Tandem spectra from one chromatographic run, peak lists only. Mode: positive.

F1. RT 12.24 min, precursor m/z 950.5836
86.0970:16 124.9999:9 184.0732:100 756.5532:25 757.5565:4

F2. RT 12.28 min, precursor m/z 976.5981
86.0970:16 124.9999:9 184.0732:100 782.5686:28 783.5715:5

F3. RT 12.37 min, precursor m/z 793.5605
60.0816:3 67.0550:4 71.0736:3 81.0706:5 86.0970:27 92.0205:5 95.0861:4 125.0001:9 146.9816:14 184.0734:100 185.0770:4 576.5051:3 621.4823:4 782.5706:6

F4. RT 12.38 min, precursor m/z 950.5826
86.0970:16 124.9999:9 184.0733:100 185.0771:2 756.5536:29 757.5564:5

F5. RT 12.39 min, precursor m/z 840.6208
60.0817:3 86.0970:16 124.9999:8 184.0733:100 185.0766:2 782.5692:15 783.5771:3

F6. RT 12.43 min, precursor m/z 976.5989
86.0970:16 124.9999:9 184.0732:100 782.5687:28 783.5718:5

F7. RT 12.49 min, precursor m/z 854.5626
60.0816:5 67.0549:3 71.0737:4 79.0552:4 86.0970:36 92.0204:8 95.0860:4 124.9998:11 146.9817:27 184.0732:100 185.0767:7 671.4996:10 795.4899:7 854.5682:27

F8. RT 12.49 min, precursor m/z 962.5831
86.0970:19 125.0001:10 184.0733:100 768.5515:26 769.5589:5

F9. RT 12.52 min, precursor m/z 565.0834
89.0603:5 116.9682:61 118.9839:4 133.0861:3 159.0146:3 184.8557:3 192.8971:2 195.0361:100 196.0392:3 268.9491:6 310.9966:6 329.0069:9 371.0542:71 372.0580:4

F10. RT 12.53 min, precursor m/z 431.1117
92.0213:5 116.9682:100 134.9788:7 152.9888:5 165.0911:10 166.0944:6 195.0361:94 196.0397:3 237.0828:74 237.1072:3

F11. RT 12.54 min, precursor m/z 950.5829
86.0970:16 125.0000:9 184.0733:100 756.5530:28 757.5562:5

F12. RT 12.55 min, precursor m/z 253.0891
59.0612:100 92.0185:2 92.0245:4 108.9268:38 116.9682:51 126.9370:7 132.9630:14 150.9558:4 168.9840:28 195.0360:46 211.0317:3

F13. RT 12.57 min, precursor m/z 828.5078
60.0815:3 71.0736:2 86.0969:21 124.9998:11 146.9816:8 184.0731:100 185.0766:3 645.4838:4

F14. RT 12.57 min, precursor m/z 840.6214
60.0816:4 86.0970:20 125.0000:9 184.0730:100 782.5679:11 783.5728:3

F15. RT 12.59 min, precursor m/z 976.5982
86.0970:16 124.9999:10 184.0732:100 782.5684:30 783.5718:5

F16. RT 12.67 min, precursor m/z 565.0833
89.0603:4 116.9682:57 118.9839:4 159.0151:3 184.8562:3 192.8972:2 195.0361:100 196.0400:2 268.9496:6 310.9964:6 329.0068:9 353.0429:2 371.0541:60 372.0576:3

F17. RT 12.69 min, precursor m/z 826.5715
60.0816:3 86.0970:18 124.9999:10 184.0733:100 185.0771:4 826.5733:11

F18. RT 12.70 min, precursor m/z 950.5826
86.0970:17 125.0000:9 184.0733:100 756.5530:25 757.5564:4

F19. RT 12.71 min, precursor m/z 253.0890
59.0612:100 108.9269:36 116.9682:54 126.9374:4 132.9630:12 150.9560:3 168.9838:23 193.0030:4 195.0360:49

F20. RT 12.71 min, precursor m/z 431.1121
92.0227:8 116.9682:100 134.9785:10 152.9892:2 165.0906:9 166.0947:3 195.0361:85 237.0827:85

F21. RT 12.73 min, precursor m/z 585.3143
67.0549:4 79.0549:2 92.0225:2 102.0554:13 116.9682:65 134.9788:3 195.0361:100 196.0400:3 385.2732:8 386.2776:5

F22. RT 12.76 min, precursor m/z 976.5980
86.0970:18 124.9999:10 184.0733:100 185.0768:2 782.5690:28 783.5719:5

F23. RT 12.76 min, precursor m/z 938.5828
86.0970:17 124.9998:8 184.0732:100 744.5529:27 745.5563:4

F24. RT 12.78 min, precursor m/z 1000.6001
86.0970:18 125.0000:10 146.9815:3 184.0733:100 185.0764:2 805.5558:3 806.5684:31 807.5714:6

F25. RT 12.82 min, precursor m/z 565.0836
89.0602:10 116.9682:61 133.0861:4 159.0148:4 184.8563:3 192.8974:3 195.0361:100 268.9506:7 310.9976:6 329.0076:8 353.0424:3 371.0542:72 372.0591:5 547.3317:4

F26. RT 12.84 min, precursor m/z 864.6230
60.0816:3 86.0970:17 92.0218:2 125.0000:8 184.0734:100 185.0766:2 806.5688:18 807.5737:4

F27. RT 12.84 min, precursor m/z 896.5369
79.0549:4 86.0970:41 91.0548:4 92.0216:18 93.0703:5 146.9818:64 184.0734:29 623.4994:8 645.4848:61 646.4872:5 769.4735:10 828.3936:4 828.5499:100 829.5574:23

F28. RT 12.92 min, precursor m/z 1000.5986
86.0970:18 124.9999:10 184.0732:100 806.5687:29 807.5721:6

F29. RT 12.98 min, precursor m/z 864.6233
60.0815:3 86.0970:15 92.0218:2 125.0000:8 184.0733:100 806.5692:17 807.5737:3

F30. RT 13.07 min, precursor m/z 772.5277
60.0816:4 86.0970:19 87.1003:2 124.9999:12 184.0733:100 185.0768:16 186.0775:3 385.2735:6 388.2612:2

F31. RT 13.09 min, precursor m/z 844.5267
71.0736:9 81.0705:3 86.0970:63 92.0213:12 125.0002:12 162.9556:31 184.0734:100 185.0770:13 280.2633:3 537.2651:3 661.1006:3 728.2233:3 785.4519:26 844.5198:53

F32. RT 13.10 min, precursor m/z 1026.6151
86.0970:19 124.9999:11 184.0732:100 185.0768:2 832.5845:31 833.5876:7

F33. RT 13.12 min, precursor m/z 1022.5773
79.0548:4 81.0704:4 86.0970:28 91.0548:5 92.0626:4 93.0703:4 146.9818:40 184.0733:20 623.5049:6 645.4853:40 646.4875:11 769.4774:15 828.5512:100 829.5541:25

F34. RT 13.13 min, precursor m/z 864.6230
60.0816:3 86.0970:16 124.9999:9 184.0733:100 806.5700:16 807.5746:4

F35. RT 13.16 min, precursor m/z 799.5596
58.0659:4 67.0549:4 79.0548:3 81.0704:3 86.0970:5 92.0191:3 93.0703:3 95.0860:3 102.0553:100 184.0732:24 217.0180:18 324.2900:4 411.0470:3 583.5099:6

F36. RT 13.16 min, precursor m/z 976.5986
86.0970:16 92.0232:2 116.9683:9 124.9999:9 184.0733:100 195.0359:12 782.5688:26 783.5764:5

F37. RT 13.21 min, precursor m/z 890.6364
86.0970:18 125.0000:8 184.0733:100 832.5845:19 833.5912:5

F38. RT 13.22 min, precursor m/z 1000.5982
86.0970:18 124.9999:11 184.0732:100 185.0767:2 806.5688:29 807.5718:7

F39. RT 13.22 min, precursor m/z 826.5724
60.0816:4 86.0970:17 102.0553:2 124.9999:10 184.0732:100 826.5721:13

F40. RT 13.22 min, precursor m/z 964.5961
86.0970:16 92.0244:5 124.9999:11 184.0733:100 770.5671:26 771.5649:5

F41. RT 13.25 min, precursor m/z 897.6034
86.0970:14 124.9999:7 184.0732:100 703.5742:15 704.5768:3

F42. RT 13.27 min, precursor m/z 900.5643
86.0970:15 124.9999:9 184.0733:100 185.0768:14 186.0776:7 705.5807:6 706.5349:11

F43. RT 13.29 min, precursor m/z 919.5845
86.0968:30 92.0225:17 146.9817:29 184.0729:4 542.4911:64 543.4924:9 666.4832:29 680.2444:3 721.2386:3 725.5563:100 726.5560:15 781.5571:3

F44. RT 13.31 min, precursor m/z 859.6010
60.0815:4 86.0969:21 124.9999:11 184.0732:100 185.0767:7 859.6036:5

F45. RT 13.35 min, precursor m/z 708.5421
60.0816:4 86.0970:20 87.1002:5 124.9999:11 184.0732:100 185.0768:27 186.0777:17 187.0810:4 708.5425:4

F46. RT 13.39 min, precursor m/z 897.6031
86.0970:14 124.9999:8 184.0732:100 703.5745:14 704.5782:2

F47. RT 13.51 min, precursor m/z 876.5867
86.0970:18 92.0218:3 104.1072:2 125.0000:11 184.0733:100 185.0764:3 876.5869:13

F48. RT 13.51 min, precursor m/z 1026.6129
86.0970:18 124.9999:11 184.0733:100 832.5840:32 833.5860:7

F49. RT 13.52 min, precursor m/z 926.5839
86.0970:15 124.9999:8 184.0733:100 732.5533:24 733.5551:4

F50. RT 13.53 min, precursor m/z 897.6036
86.0970:14 124.9999:7 184.0733:100 703.5747:15 704.5782:2

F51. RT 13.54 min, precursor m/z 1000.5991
86.0970:17 125.0000:9 184.0733:100 185.0763:2 806.5681:30 807.5715:6

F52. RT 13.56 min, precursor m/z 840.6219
60.0816:4 86.0970:15 124.9999:9 184.0733:100 782.5690:14 783.5759:2

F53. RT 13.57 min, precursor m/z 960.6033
86.0970:16 92.0235:2 125.0000:9 184.0733:100 766.5733:26 767.5750:6

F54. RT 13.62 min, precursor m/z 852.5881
60.0816:4 86.0970:18 124.9999:10 184.0733:100 185.0766:2 852.5878:11

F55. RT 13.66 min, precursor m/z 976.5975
86.0970:17 124.9998:10 184.0731:100 782.5686:29 783.5714:5

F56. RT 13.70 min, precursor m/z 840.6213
60.0816:4 86.0970:17 124.9999:9 184.0732:100 782.5690:17 783.5712:3

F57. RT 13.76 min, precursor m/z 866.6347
60.0815:3 86.0970:16 124.9999:7 184.0732:100 808.5848:17 809.5892:4

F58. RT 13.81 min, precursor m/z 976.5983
86.0969:17 124.9998:10 184.0731:100 782.5685:27 783.5712:5

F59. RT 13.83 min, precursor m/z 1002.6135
86.0969:19 98.9846:3 124.9998:10 184.0732:100 808.5842:30 809.5870:6

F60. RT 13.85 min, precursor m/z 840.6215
60.0816:3 86.0970:17 98.9845:2 124.9999:9 184.0732:100 782.5690:16 783.5735:4

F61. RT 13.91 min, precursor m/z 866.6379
60.0816:3 81.0705:2 86.0970:16 95.0860:3 102.0553:4 124.9998:9 184.0732:100 605.5427:2 651.5337:9 808.5843:17 809.5850:3

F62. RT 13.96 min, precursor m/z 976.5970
86.0969:17 124.9998:9 184.0731:100 782.5682:29 783.5709:5

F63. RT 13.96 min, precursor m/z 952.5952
86.0970:16 124.9998:9 184.0731:100 758.5685:25 759.5713:5

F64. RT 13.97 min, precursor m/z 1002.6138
86.0970:18 124.9999:10 184.0732:100 808.5846:29 809.5878:5

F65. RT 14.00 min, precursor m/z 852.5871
60.0816:4 86.0970:19 124.9999:9 184.0732:100 852.5874:12

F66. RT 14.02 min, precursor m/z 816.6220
60.0816:2 86.0970:16 124.9999:8 184.0732:100 758.5679:14 759.5696:3

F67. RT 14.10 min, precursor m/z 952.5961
86.0970:16 124.9999:9 184.0732:100 758.5685:27 759.5723:5

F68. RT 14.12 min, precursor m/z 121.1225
50.0457:6 53.0031:100 59.0499:44 60.0452:46 60.0533:53 61.0293:11 66.0679:7 67.9898:10

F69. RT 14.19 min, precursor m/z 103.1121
53.0031:38 53.9982:2 55.0186:3 59.0499:8 60.0452:14 60.0533:7 61.0292:100 67.9902:5 84.0813:6

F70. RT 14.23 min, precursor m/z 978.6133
86.0970:16 124.9999:9 184.0732:100 784.5843:28 785.5872:5

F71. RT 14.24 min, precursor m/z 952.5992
86.0970:16 124.9999:9 184.0733:100 758.5690:29 759.5728:5

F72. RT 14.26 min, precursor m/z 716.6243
86.0970:6 116.9682:12 124.9999:3 184.0732:35 195.0360:12 237.0827:11 480.5500:100 481.5534:13

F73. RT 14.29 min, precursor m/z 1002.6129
86.0970:17 124.9999:10 184.0732:100 808.5841:28 809.5883:5

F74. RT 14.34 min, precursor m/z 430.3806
121.0648:2 136.0883:6 137.0963:3 164.0832:41 165.0909:100 166.0949:4 205.1223:9 430.3804:84

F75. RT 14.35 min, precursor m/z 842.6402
60.0816:3 86.0970:18 125.0000:9 184.0733:100 185.0768:2 784.5851:12 785.5880:2

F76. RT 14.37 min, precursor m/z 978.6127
86.0969:15 124.9998:10 184.0731:100 185.0765:2 784.5839:27 785.5867:6

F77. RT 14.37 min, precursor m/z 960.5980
86.0970:17 124.9999:10 184.0733:100 766.5737:26 767.5762:5

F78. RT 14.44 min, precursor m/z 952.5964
86.0970:15 124.9999:10 184.0733:100 185.0768:3 758.5688:27 759.5743:5

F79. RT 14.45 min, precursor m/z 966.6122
86.0970:15 124.9999:9 184.0732:100 185.0768:2 772.5841:28 773.5881:5

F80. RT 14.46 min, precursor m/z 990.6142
86.0970:15 124.9999:11 184.0732:100 185.0768:4 795.6060:2 796.5849:27 797.5864:5

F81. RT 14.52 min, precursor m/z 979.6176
86.0970:17 92.0226:3 125.0000:12 184.0733:100 185.0771:7 784.5862:14 785.5840:15 786.5870:3

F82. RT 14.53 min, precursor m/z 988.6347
86.0970:17 124.9999:11 184.0732:100 794.6051:29 795.6079:5

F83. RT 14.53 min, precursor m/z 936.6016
86.0970:15 124.9999:9 184.0732:100 742.5732:27 743.5778:5

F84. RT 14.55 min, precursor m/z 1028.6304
86.0970:17 124.9999:11 184.0732:100 834.5999:32 835.6024:6

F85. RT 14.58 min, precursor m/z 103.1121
53.0031:38 58.0659:5 59.0499:11 60.0452:19 60.0532:4 61.0292:100 67.9898:4 74.0972:5 84.0815:3 87.0016:3 92.0215:21

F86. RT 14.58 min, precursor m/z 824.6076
60.0815:3 86.0970:22 87.1001:3 124.9998:10 184.0732:100 185.0768:14 186.0778:6 198.0888:4 570.3563:5 824.6138:3

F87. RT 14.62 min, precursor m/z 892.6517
86.0969:16 124.9997:7 184.0732:100 834.5984:17 835.6031:3

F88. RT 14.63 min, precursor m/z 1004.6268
86.0970:17 124.9999:11 184.0732:100 810.5997:30 811.6024:6

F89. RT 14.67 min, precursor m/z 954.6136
86.0970:15 124.9999:9 184.0732:100 760.5841:27 761.5885:4

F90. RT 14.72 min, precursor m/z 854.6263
60.0817:3 86.0970:18 124.9998:11 184.0733:100 185.0764:3 854.6262:11

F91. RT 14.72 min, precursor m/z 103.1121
53.0031:32 55.0186:2 58.0659:4 59.0499:5 60.0452:18 60.0532:4 61.0292:100 67.8822:2 67.9900:3 84.0812:3

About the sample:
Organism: Homo sapiens
Mass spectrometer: Q-Exactive MS
Study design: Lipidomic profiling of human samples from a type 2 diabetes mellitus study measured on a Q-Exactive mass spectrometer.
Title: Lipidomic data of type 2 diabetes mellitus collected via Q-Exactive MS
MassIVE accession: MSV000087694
